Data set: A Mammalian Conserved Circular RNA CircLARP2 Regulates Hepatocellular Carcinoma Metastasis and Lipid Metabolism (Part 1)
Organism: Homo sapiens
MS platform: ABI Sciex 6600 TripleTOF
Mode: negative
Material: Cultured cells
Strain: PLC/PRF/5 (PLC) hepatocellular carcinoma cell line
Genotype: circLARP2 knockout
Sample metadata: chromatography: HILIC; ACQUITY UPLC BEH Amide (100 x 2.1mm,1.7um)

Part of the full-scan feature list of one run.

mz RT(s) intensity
576.866 393 1.7e5
482.879 393 1.5e5
650.870 393 1.3e5
853.497 393 1.2e5
294.886 394 1.4e5
582.883 395 2.2e5
278.916 395 1.6e5
951.580 396 6.6e5
1149.694 396 9.7e4
961.609 397 7.8e5
978.599 397 1.3e5
644.853 397 1.3e5
504.867 397 1.3e5
352.921 397 1.2e5
903.467 399 3.0e5
508.878 399 2.3e5
505.335 400 4.4e5
459.329 400 2.6e5
717.475 403 1.0e5
546.855 403 9.9e4
374.908 404 1.4e5
556.884 405 1.2e5
720.485 406 2.0e5
610.448 409 1.3e5
817.506 410 3.2e5
829.491 412 1.2e5
520.379 415 6.0e5
588.367 415 1.4e5
564.346 416 1.6e5
1340.775 418 4.1e5
805.490 418 3.9e5
442.896 421 1.2e5
1431.790 422 9.9e4
459.329 423 3.0e5
855.507 424 4.6e5
773.510 424 2.0e5
705.522 425 9.7e5
645.500 425 2.4e5
1372.800 425 1.5e5
841.497 425 1.2e5
1137.695 425 1.1e5
396.350 426 4.0e5
464.338 426 1.1e5
422.366 427 6.9e5
490.354 427 1.9e5
820.574 428 1.1e6
888.562 428 2.1e5
867.521 428 1.4e5
805.503 428 1.2e5
956.549 428 1.1e5
818.558 429 1.1e5
760.553 429 9.6e4
1285.732 431 1.0e5
763.564 432 8.2e5
831.552 432 1.7e5
703.542 434 1.5e5
621.440 435 2.0e5
780.520 435 1.6e5
708.485 435 1.3e5
1311.710 435 1.1e5
1243.721 436 2.0e5
864.505 439 1.3e5
796.517 440 6.3e5
717.474 440 2.3e5
1506.760 440 1.2e5
855.506 441 9.8e5
731.538 441 4.0e5
1438.773 441 3.5e5
680.490 441 1.0e5
923.495 442 1.6e5
735.533 443 5.2e5
803.521 443 1.1e5
675.511 443 1.0e5
690.453 446 2.6e5
1442.805 446 2.0e5
778.528 446 1.1e5
1167.705 447 4.0e5
1269.737 448 4.2e5
1516.843 448 3.6e5
1337.724 448 1.9e5
1159.647 448 1.1e5
1017.501 450 2.1e5
769.506 450 1.6e5
1223.729 450 1.0e5
949.512 451 4.3e5
1035.662 451 1.6e5
1081.668 452 2.0e5
734.501 452 1.8e5
706.505 453 1.6e5
843.507 454 1.7e5
652.458 455 7.1e5
1370.784 455 5.5e5
678.474 455 3.9e5
861.493 455 1.1e5
894.584 455 1.1e5
866.855 455 1.0e5
701.526 456 4.6e5
1506.740 456 2.2e5
592.437 456 1.7e5
994.636 456 1.6e5
897.523 456 1.4e5
720.448 456 1.4e5
1108.627 456 1.3e5
780.485 456 1.2e5
793.506 457 1.2e6
1490.764 457 1.1e6
1388.782 457 6.9e5
1040.641 457 6.7e5
1423.279 457 6.2e5
829.536 457 3.6e5
743.490 457 3.3e5
1484.747 457 3.3e5
1558.751 457 2.7e5
1438.755 457 2.6e5
1456.772 457 2.4e5
1552.734 457 2.3e5
1491.264 457 1.7e5
756.521 457 1.6e5
401.079 457 1.6e5
1397.277 457 1.5e5
1383.768 457 1.4e5
835.871 457 1.1e5
832.860 457 1.1e5
1418.262 457 1.1e5
301.918 457 1.0e5
1407.700 457 1.0e5
1412.747 458 2.4e5
1454.263 458 1.7e5
1431.268 458 1.6e5
1419.768 458 1.5e5
1452.758 458 1.3e5
1464.757 458 1.1e5
311.021 458 1.1e5
1480.737 458 1.0e5
901.352 458 1.0e5
770.504 459 2.3e5
806.501 459 1.2e5
794.558 460 3.9e5
901.548 460 1.4e5
719.490 462 9.1e5
922.563 462 3.2e5
1023.483 462 1.6e5
787.479 462 1.4e5
869.522 463 8.5e5
1516.842 463 4.1e5
1061.679 463 2.1e5
300.903 463 1.1e5
760.558 463 1.0e5
1167.705 464 1.1e6
887.509 464 8.7e5
1287.683 464 3.9e5
955.496 464 3.3e5
1107.683 464 2.9e5
1235.690 464 2.0e5
748.511 464 1.1e5
1303.675 464 1.0e5
1143.651 465 1.2e6
1219.697 465 9.9e5
446.378 465 3.5e5
949.475 465 1.4e5
256.956 467 4.1e5
991.487 467 3.6e5
1053.459 467 2.3e5
939.473 467 1.3e5
1066.657 468 6.0e5
1380.806 468 5.4e5
736.527 468 4.6e5
777.496 468 4.3e5
920.598 468 3.2e5
804.512 468 2.1e5
864.460 468 2.0e5
1494.058 468 1.9e5
871.487 468 1.9e5
874.593 468 1.9e5
913.472 468 1.7e5
1372.800 468 1.4e5
1462.064 469 9.1e5
734.478 469 8.8e5
985.471 469 4.3e5
660.465 469 2.7e5
760.516 469 2.7e5
771.503 469 2.4e5
666.453 469 2.2e5
1020.651 469 2.1e5
901.505 469 2.1e5
1598.038 469 1.9e5
564.405 469 1.7e5
969.493 469 1.4e5
849.495 470 1.2e6
923.500 470 9.6e5
917.483 470 9.3e5
709.508 470 8.7e5
1530.050 470 4.5e5
833.516 470 3.4e5
845.483 470 2.2e5
1524.031 470 1.7e5
1600.041 470 1.0e5
1059.476 470 9.8e4
762.511 471 5.4e5
766.527 471 3.5e5
958.507 471 2.4e5
1497.070 471 2.4e5
236.106 471 1.6e5
339.201 471 1.1e5
831.506 472 9.5e5
890.520 472 5.6e5
820.573 472 3.4e5
1397.035 473 5.5e5
1465.025 473 3.0e5
410.365 473 1.4e5
989.437 473 1.2e5
875.463 473 1.0e5
832.580 474 7.4e5
813.493 474 3.9e5
920.447 474 3.8e5
946.575 474 2.1e5
311.170 474 1.0e5
1399.999 475 6.0e5
926.464 475 5.4e5
739.490 475 3.1e5
780.458 475 2.7e5
782.460 475 1.3e5
874.448 475 1.2e5
377.274 475 1.2e5
836.480 475 1.1e5
712.471 477 4.9e5
852.459 477 4.8e5
988.433 477 3.1e5
1467.987 477 3.0e5
1177.724 477 2.0e5
806.462 477 1.4e5
940.570 478 8.3e5
230.956 478 3.0e5
1257.736 478 1.9e5
794.559 479 4.1e5
975.526 479 3.4e5
868.574 479 2.9e5
925.510 479 2.0e5
1559.027 479 1.1e5
1423.054 480 7.3e5
810.531 480 3.6e5
1011.486 480 3.1e5
1491.040 480 3.1e5
1017.500 480 1.7e5
984.523 480 1.5e5
1079.472 480 1.3e5
875.512 481 9.3e5
943.499 481 5.4e5
845.535 481 4.8e5
916.536 481 4.4e5
898.563 481 4.2e5
803.511 481 3.4e5
762.544 481 3.0e5
793.546 481 2.2e5
732.525 481 2.1e5
686.481 481 1.9e5
1576.062 481 1.6e5
897.504 481 1.3e5
928.521 481 1.2e5
710.479 481 1.1e5
965.488 481 9.7e4
735.524 482 7.5e5
1514.096 482 6.5e5
949.515 482 6.1e5
1582.082 482 3.1e5
745.922 482 3.1e5
830.526 482 2.1e5
1550.101 482 1.8e5
694.506 482 1.6e5
745.165 483 2.2e5
311.297 483 1.6e5
1012.489 483 1.3e5
631.484 483 1.2e5
829.516 483 1.1e5
792.543 484 4.8e5
795.522 484 3.4e5
526.450 484 2.3e5
1424.792 484 1.7e5
301.919 484 1.6e5
1507.048 484 1.3e5
756.484 484 1.3e5
896.471 484 1.1e5
1509.055 484 1.0e5
1449.068 485 1.1e6
1517.058 485 4.7e5
337.312 485 2.5e5
1585.047 485 2.1e5
233.155 485 1.1e5
946.462 486 4.0e5
706.469 486 3.4e5
924.580 486 2.3e5
748.887 486 2.0e5
1014.450 486 1.7e5
904.603 487 1.2e6
1452.029 487 9.6e5
858.596 487 5.2e5
1520.018 487 4.1e5
765.505 487 2.3e5
862.495 487 1.9e5
1552.065 487 1.1e5
930.486 487 9.8e4
738.486 488 6.3e5
878.474 488 5.9e5
952.479 488 4.1e5
763.564 488 3.4e5
748.132 488 2.0e5
972.592 488 1.8e5
837.547 488 1.6e5
1511.015 488 1.5e5
1020.468 488 1.3e5
1537.036 489 3.9e5
746.512 489 3.5e5
840.510 489 1.3e5
1502.047 489 1.2e5
764.528 489 1.0e5
1561.037 490 4.9e5
854.498 490 4.4e5
760.552 490 3.2e5
895.537 490 2.3e5
1536.031 490 1.7e5
820.573 490 1.1e5
985.466 490 1.1e5
734.486 491 9.0e5
993.497 491 7.6e5
1153.725 491 3.1e5
969.497 491 3.0e5
1055.467 491 3.0e5
1629.025 491 2.9e5
738.514 491 2.9e5
922.486 491 2.0e5
915.480 491 1.7e5
857.975 491 1.6e5
891.480 491 1.0e5
901.510 492 9.4e5
758.544 492 4.9e5
987.481 492 4.7e5
866.520 492 4.0e5
1716.046 492 3.1e5
1061.484 492 2.5e5
963.480 492 2.4e5
1692.046 492 2.3e5
1095.684 492 1.8e5
1739.035 492 1.4e5
401.079 492 1.2e5
325.185 492 1.2e5
839.508 492 1.2e5
712.539 493 3.0e5
806.538 493 1.8e5
1558.071 493 1.6e5
782.559 494 9.1e5
778.565 494 3.2e5
1742.064 494 2.9e5
693.473 494 1.9e5
1655.041 494 1.8e5
973.484 494 1.2e5
1368.805 495 3.0e5
764.502 495 2.5e5
1718.059 495 2.2e5
1587.053 497 5.5e5
875.567 497 4.7e5
552.465 497 3.8e5
1478.047 497 3.5e5
634.447 497 1.9e5
1547.041 497 1.8e5
1506.069 497 1.8e5
1035.484 497 1.8e5
311.020 497 1.6e5
657.500 497 1.6e5
1015.502 497 1.4e5
1546.038 497 1.2e5
1613.069 498 1.1e6
236.106 498 1.8e5
774.923 498 1.5e5
231.932 499 8.5e5
1768.080 499 6.9e5
1054.658 499 5.3e5
884.013 499 3.7e5
1681.058 499 3.2e5
967.496 499 2.7e5
1790.061 499 2.4e5
1617.027 499 1.5e5
217.855 499 1.3e5
1019.512 500 1.0e6
874.564 500 9.5e5
661.531 500 8.1e5
1013.496 500 7.2e5
1081.483 500 3.6e5
1087.500 500 2.6e5
1616.077 500 2.1e5
818.558 500 1.2e5
1036.493 500 1.2e5
828.482 501 6.7e5
810.518 501 4.5e5
941.494 501 3.2e5
821.536 501 3.1e5
789.540 501 3.1e5
752.548 501 2.5e5
896.470 501 1.6e5
670.529 502 6.6e5
706.505 502 4.0e5
